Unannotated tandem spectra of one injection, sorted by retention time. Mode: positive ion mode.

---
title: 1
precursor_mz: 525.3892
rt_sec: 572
Mz: [525.3885,190.9049,208.9094,191.8987,438.3255,522.5453,284.8144,270.2815,523.6033,311.1580,209.9095,362.0041,523.4342,133.9618,189.0083,336.8352,454.8994,171.1082,284.2141,312.1206,185.8877,410.7553,185.0529,188.9126,111.1211,314.8662,403.8140,220.8452]
relInt: [999,545,213,142,125,105,95,91,91,85,81,81,81,78,78,78,78,75,75,75,71,71,68,68,64,64,64,61]

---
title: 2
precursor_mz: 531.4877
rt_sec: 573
Mz: [531.4835,361.0038,487.8258,416.0814,444.8012,469.2007,506.9754,226.9553,363.1853,206.0491,275.1212,284.0119,494.0353,408.7741,528.2711,507.8130,268.9879,320.9393,367.0365,458.1152]
relInt: [999,121,108,83,83,67,67,64,64,60,60,60,60,57,57,54,51,51,51,51]

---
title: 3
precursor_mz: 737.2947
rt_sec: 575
Mz: [569.3806,570.3774,571.3890,457.2587,271.1312,611.4192,268.9600,458.2677,531.5347,541.0587,421.0423,226.9563,467.8850,721.0361,734.6656,569.0429,192.9429,402.9181,572.4947,400.9668,402.8569,563.2709,166.9157,513.3228,554.9487]
relInt: [999,483,110,100,56,52,50,50,50,48,46,44,44,42,42,40,37,37,37,35,35,35,33,33,33]

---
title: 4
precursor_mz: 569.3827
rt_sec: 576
Mz: [569.3842,457.2549,566.5683,405.1898,347.0119,245.1904,456.5428,297.0725,403.9870,567.0746,536.9300,121.0558,275.0833,361.2676,566.3738,78.9725,490.0005,524.9130,309.3007,270.8834,344.7759,549.5427,567.3638,261.0649,459.1058,566.4896,361.1780,524.3459]
relInt: [999,63,46,38,32,29,29,23,23,23,21,20,20,20,20,19,19,19,18,17,17,17,17,16,16,16,15,15]

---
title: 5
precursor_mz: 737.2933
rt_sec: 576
Mz: [569.3850,570.3876,457.2542,571.3825,458.2474,610.4131,572.3801,231.0626,569.3283,293.2954,218.1127,335.2180,570.2822,402.8837,101.0689,553.3019,316.0113,563.3500,620.9936,183.0600,322.7928,351.2398,569.6064,239.9773,190.9056,311.1470,393.2132,571.7977]
relInt: [999,263,160,64,53,45,40,38,36,35,34,34,31,30,29,29,28,28,28,25,25,25,24,23,22,22,22,22]

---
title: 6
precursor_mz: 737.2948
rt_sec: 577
Mz: [569.3832,570.3868,457.2584,571.3948,350.9899,218.1086,226.9649,184.8880,293.0984,303.9215,569.3156,735.4954,305.1598,443.2470,680.5510,129.9865,354.9737,363.1147,457.3609,455.9120,560.6355,640.8447,453.1873,539.7774,475.2400,203.0666,569.2885,611.4183]
relInt: [999,345,192,56,46,44,42,37,37,37,37,36,34,33,33,32,32,32,32,30,30,30,29,29,27,26,26,26]

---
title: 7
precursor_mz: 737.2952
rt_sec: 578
Mz: [569.3776,570.3817,571.3810,457.2526,282.9778,388.2912,470.7387,588.3326,169.0760,676.4094,231.0563,267.8587,698.0585,236.1231,416.7194,570.4605,138.8957,80.9470,401.0164,490.9322,680.1271,447.9885,458.2547,714.9111,457.2879,182.8972,249.2644,297.2443]
relInt: [999,508,115,99,76,61,58,58,52,50,43,43,43,41,41,41,40,38,38,38,38,36,36,36,34,32,32,31]

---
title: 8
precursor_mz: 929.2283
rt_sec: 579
Mz: [929.2274,356.0695,301.0585,299.0639,372.1001,360.0308,286.9930,504.1131,371.1003,446.1147,764.4260,359.0181,467.3044,193.0902,926.2460,397.2180,517.0312,167.0546,151.0417,345.2587,355.0801,331.2087,373.1019,625.3171,255.0467,416.0491,679.0302,743.0020]
relInt: [999,255,221,197,150,119,112,112,99,99,99,95,95,92,92,88,88,85,82,82,82,78,78,78,75,71,71,71]

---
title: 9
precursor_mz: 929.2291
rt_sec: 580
Mz: [929.2230,371.1021,373.1068,362.0265,286.0110,355.0652,372.0973,357.0659,447.1184,446.1221,281.0564,926.2697,356.0704,892.2128,227.0287,297.0764,430.0988,343.0027,359.0333,360.0381,431.0741,445.1267,925.2366,223.0624,299.0598,217.0847,225.0604,224.0645]
relInt: [999,215,203,148,116,112,102,100,99,91,83,79,71,67,61,61,61,59,59,57,57,57,57,55,55,51,51,49]

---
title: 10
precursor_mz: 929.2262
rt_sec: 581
Mz: [929.2267,371.1008,355.0678,373.0991,447.1165,359.0274,356.0708,372.1003,225.0412,300.0611,285.0092,430.0893,357.0695,360.0335,299.0625,361.0247,223.0640,374.1023,926.2589,927.2651,446.1198,149.0435,358.0816,497.2362,224.0602,282.0497,286.0082,519.1332]
relInt: [999,164,138,87,87,85,76,69,69,66,64,57,55,49,43,39,38,38,38,31,31,30,29,29,28,28,28,26]

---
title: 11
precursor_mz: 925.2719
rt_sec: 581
Mz: [371.1021,355.0689,445.1194,299.0647,429.0901,359.0307,223.0647,925.2651,356.0659,297.0967,285.0093,372.1046,225.0494,282.0455,373.0970,430.0885,341.0131,357.0685,374.0851,281.0511,445.0811,447.1182,446.1263,360.0385,300.0701,361.0389,224.0634,922.0190]
relInt: [999,570,390,370,299,292,255,241,232,172,170,156,147,147,142,142,126,126,122,110,110,108,106,101,99,96,94,90]

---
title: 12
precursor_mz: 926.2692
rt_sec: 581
Mz: [371.1020,355.0725,356.0714,445.1198,372.1022,359.0285,299.0647,297.0854,429.0860,223.0633,300.0627,373.0992,225.0432,446.1200,926.2762,924.2728,430.0861,285.0044,361.0298,301.0487,519.1407,195.0870,226.0414,357.0546,239.0934,149.0440,360.0204,890.2172]
relInt: [999,866,459,433,413,408,314,297,286,269,269,224,221,221,207,192,190,173,161,159,147,144,136,133,127,122,113,99]

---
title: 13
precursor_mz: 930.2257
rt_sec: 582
Mz: [930.2287,431.0926,447.1138,446.1179,373.0989,371.1025,355.0790,361.0255,927.2626,285.0117,445.1253,223.0677,240.0982,429.0890,299.0613,357.0752,358.0791,593.0430,640.5573,926.5745,448.1201,376.0909,592.0229,360.9354,745.1289,891.2429,914.5985,300.0742]
relInt: [999,125,99,97,95,82,81,75,73,57,57,53,51,48,47,44,42,42,42,42,41,37,37,35,34,34,34,33]

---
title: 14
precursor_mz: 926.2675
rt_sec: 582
Mz: [371.0996,355.0754,299.0592,359.0299,356.0683,445.1190,285.0078,372.1023,225.0461,361.0269,341.0243,429.0876,343.0424,373.0883,149.0427,357.0611,284.0530,286.0112,430.0923,173.0734,302.0558,226.0606,287.0036,151.0460,281.0532,924.3233,223.0703,533.0622]
relInt: [999,776,764,711,582,546,488,482,417,341,288,276,264,264,247,235,212,212,206,194,188,182,182,176,176,176,170,170]

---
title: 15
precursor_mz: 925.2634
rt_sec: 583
Mz: [355.0694,371.1008,285.0111,373.0965,445.1196,356.0612,167.0535,225.0476,359.0353,283.0347,223.0650,372.0949,446.1310,922.0171,505.1125,299.0625,429.0917,375.0736,415.0326,430.1060,790.0141,918.5165,197.0265,224.0625,295.1107,390.1272,925.2698,300.0581]
relInt: [999,931,593,587,491,469,356,333,327,293,271,260,237,215,209,203,203,198,198,198,181,181,175,169,164,164,164,152]

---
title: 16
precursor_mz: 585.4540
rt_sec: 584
Mz: [585.4476,80.9477,367.2938,289.9379,270.9569,563.5352,192.0775,251.0096,454.5576,175.1089,331.1996,583.3035,90.9752,191.8967,305.1707,333.1483,372.2236,456.7801,529.3822,582.3186,431.9825,558.0287,248.8555,310.3264,310.8835,350.8592,504.9930,583.2573]
relInt: [999,110,98,89,79,59,53,53,51,47,47,47,45,45,45,45,45,45,45,42,40,40,38,38,38,38,38,38]

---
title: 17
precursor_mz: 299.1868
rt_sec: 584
Mz: [299.1834,253.1710,186.0931,271.1138,185.1217,232.0819,129.0712,253.2017,283.1715,258.1666,140.1004,210.0643]
relInt: [999,158,86,83,81,72,69,69,63,58,55,52]

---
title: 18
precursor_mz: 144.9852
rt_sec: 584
Mz: [121.9652,131.9593,127.0400,114.9542,99.0569,123.9616,117.9464,131.8742]
relInt: [999,125,65,63,55,50,36,29]

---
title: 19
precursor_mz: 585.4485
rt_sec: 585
Mz: [585.4529,190.9016,248.8499,90.9754,258.8834,583.4093,498.1931,282.2786,558.0058,191.8979,82.9407,241.0485,333.1575,416.7732,306.2448,459.7570,179.0718,268.9232,513.9822,421.0371,456.9464,582.8783,215.0285,265.0641,415.0451,442.8986,530.3946,225.9315]
relInt: [999,90,70,51,47,47,43,41,39,38,37,37,37,37,36,33,32,32,32,29,29,29,28,28,28,28,28,27]

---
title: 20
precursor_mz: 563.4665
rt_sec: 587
Mz: [209.1193,237.1112,563.4589,507.4035,293.1776,282.2767,210.1200,135.0408,561.3454,153.0530,362.9389,290.8424,505.1451,281.2767,294.1722,181.1216,107.9661,192.1080,238.1189,351.2104,111.0413,247.8938,503.9773,112.0430,268.8212,502.0279,407.2009,238.0031]
relInt: [999,823,448,331,302,166,148,136,104,92,82,79,77,72,72,69,64,64,64,64,62,62,59,57,57,57,54,52]

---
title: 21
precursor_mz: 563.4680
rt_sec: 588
Mz: [237.1109,293.1727,563.4647,209.1161,507.4109,508.4094,181.0444,238.1144,181.1279,210.1181,561.5234,177.0934,281.2946,561.3350,219.1031,345.0383,515.3113,485.4667,560.4729,560.5225,90.9769,111.0415,163.1212,117.9604,517.0074,149.1026,125.0627,135.1146]
relInt: [999,679,615,553,195,170,126,108,92,70,69,64,64,59,57,57,56,54,54,52,49,49,49,47,47,44,41,41]

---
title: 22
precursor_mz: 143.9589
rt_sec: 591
Mz: [121.9660,131.9605,85.0346,103.9603,117.9809,88.0697,86.0568,115.9621]
relInt: [999,192,47,42,37,31,30,28]

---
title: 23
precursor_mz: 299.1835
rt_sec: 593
Mz: [299.1835,210.8867,297.2430,89.0588,297.1465,277.8870,277.0323,282.9561,278.0732,283.1670,245.8943,263.1512]
relInt: [999,59,59,50,48,46,44,41,39,37,35,35]

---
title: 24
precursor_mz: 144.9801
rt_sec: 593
Mz: [121.9650,144.9797,131.9610,117.9811,123.9395,126.0336,114.9579]
relInt: [999,389,200,57,42,40,38]

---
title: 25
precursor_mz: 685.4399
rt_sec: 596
Mz: [683.4542,435.3970,173.0707,627.3928,573.0176,653.0031,683.5180,613.4634,231.0499,290.9781,679.5750,645.0651,214.0152,454.1533,501.8691,519.4454,320.2276,519.1628,641.8781,133.9882,337.1723,443.0107,622.8392,679.8180,281.1414,350.2515,419.9742,528.3132]
relInt: [999,666,587,568,548,548,490,450,431,431,431,411,392,392,392,392,372,372,353,333,333,333,333,333,313,313,313,313]

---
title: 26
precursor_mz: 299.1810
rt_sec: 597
Mz: [299.1827,281.0735,90.9749,129.9870,186.2220,258.9583,253.1737,257.1642,269.9204,270.0096,283.1838,252.8809]
relInt: [999,85,69,58,58,55,48,48,48,48,48,45]

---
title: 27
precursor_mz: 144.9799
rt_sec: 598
Mz: [121.9657,144.9812,131.9578,123.9721,124.0257,93.9588,117.9773,131.9411]
relInt: [999,235,105,45,42,40,40,34]

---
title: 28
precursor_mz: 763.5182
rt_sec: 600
Mz: [101.0704,761.5364,277.0682,101.0320,133.0398,102.0753,439.1981,703.3535,760.6573,343.2229,597.9297,611.4065,724.1071,724.9325,261.1203,551.3286,374.1365,399.2087,428.9866,172.9727,357.9175,385.0821,594.1297,729.2019,254.8229,274.8676,695.8322]
relInt: [999,112,94,88,76,73,70,67,64,61,61,61,61,61,58,58,55,55,55,52,52,52,52,52,49,49,49]

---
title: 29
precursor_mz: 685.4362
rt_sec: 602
Mz: [685.4361]
relInt: [999]

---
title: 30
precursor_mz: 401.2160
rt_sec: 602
Mz: [352.6800,360.1947,354.1812,399.3114,353.6821,389.7062,353.1823,278.0822,344.6600,342.0208,191.1509,119.9585,332.0488,380.7028,133.9740,354.6719,387.0137,91.0499,177.9808,338.0828,377.9943,353.9984,121.9526,356.1750,262.0468,302.0726,327.9554,107.9709]
relInt: [999,330,321,276,257,217,214,201,150,115,99,91,83,83,80,80,80,78,78,78,78,75,72,72,70,70,70,67]

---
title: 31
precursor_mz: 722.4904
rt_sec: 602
Mz: [685.4359,686.4376,663.4546,439.2029,664.4555,607.3953,495.2634,383.1439,551.3260,552.3282,608.3914,496.2726,327.0831]
relInt: [999,280,142,82,82,69,58,47,47,39,34,21,21]

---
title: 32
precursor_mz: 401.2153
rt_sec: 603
Mz: [352.6781,353.1776,353.6752,389.7143,354.1789,378.0006,399.3151,115.9638,387.0063,401.2122,280.0750,324.6507,278.0817,326.1875,341.1471,345.6779,399.2787,365.3007,116.9705,133.9700,234.9745,360.1719,392.7187,368.0002,250.0687,289.9827,309.9733,358.0031]
relInt: [999,675,481,358,241,235,207,178,178,170,139,123,97,97,97,94,89,86,81,81,78,78,76,73,71,71,71,68]

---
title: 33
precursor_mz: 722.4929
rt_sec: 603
Mz: [685.4360,686.4393,663.4512,551.3327,495.2650,439.1992,607.3889,664.4592,383.1436,496.2623,552.3398,665.4636]
relInt: [999,208,133,75,68,65,58,54,33,26,24,23]

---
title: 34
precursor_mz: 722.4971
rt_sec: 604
Mz: [685.4371,686.4369,663.4536,664.4600,495.2686,607.3893,551.3288,439.1995,608.3839,327.0788,383.1419,496.2767]
relInt: [999,225,159,85,64,56,53,52,23,21,21,20]

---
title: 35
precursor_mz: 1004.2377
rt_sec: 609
Mz: [1004.2382,241.0597,355.1084,224.0672,149.0379,298.0849,429.0443,315.0623,443.4247,817.0104,285.0079,286.0104,359.0264,341.0212,450.1827,533.0602,786.9087,833.8326,297.0787,299.0657,357.0660,517.8962,519.1390,581.0389,933.8050,373.0924,404.0777,445.1039]
relInt: [999,118,118,115,93,86,83,80,80,77,74,74,74,70,70,67,67,67,64,64,64,64,64,64,64,61,61,61]

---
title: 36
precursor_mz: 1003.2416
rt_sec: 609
Mz: [1003.2474,371.1010,301.0616,447.1149,1001.3027,999.2914,355.0733,359.0255,429.0878,430.0857,356.0688,284.9227,342.9998,176.0712,281.0553,373.0992,258.9268,560.9082,787.6873,271.9741,940.9517,412.8554,503.0598,526.9730,223.0521,264.1197,357.0610,404.9174]
relInt: [999,264,252,231,197,194,158,158,158,131,112,103,91,85,82,82,79,79,79,76,76,73,73,73,70,70,70,70]

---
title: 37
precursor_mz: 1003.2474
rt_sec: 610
Mz: [1003.2423,355.0669,225.0434,446.1161,577.1252,223.0658,430.0807,865.5923,299.0588,388.1359,966.2466,160.9010,356.0151,135.0005,300.0399,447.1154,359.0319,504.0953,640.7288,731.0608,297.0648,415.0147,448.1170,226.9475,292.8762,581.1090,300.0679,835.0430]
relInt: [999,153,119,103,95,84,82,82,79,76,74,69,69,66,66,66,63,63,63,63,61,61,61,58,58,58,55,55]

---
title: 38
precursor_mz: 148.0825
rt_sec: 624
Mz: [123.9632,116.9713,148.0787,133.9472,107.0640,118.9489]
relInt: [999,84,79,58,55,42]

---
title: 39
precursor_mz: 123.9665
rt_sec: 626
Mz: [115.9703,83.0635]
relInt: [999,790]
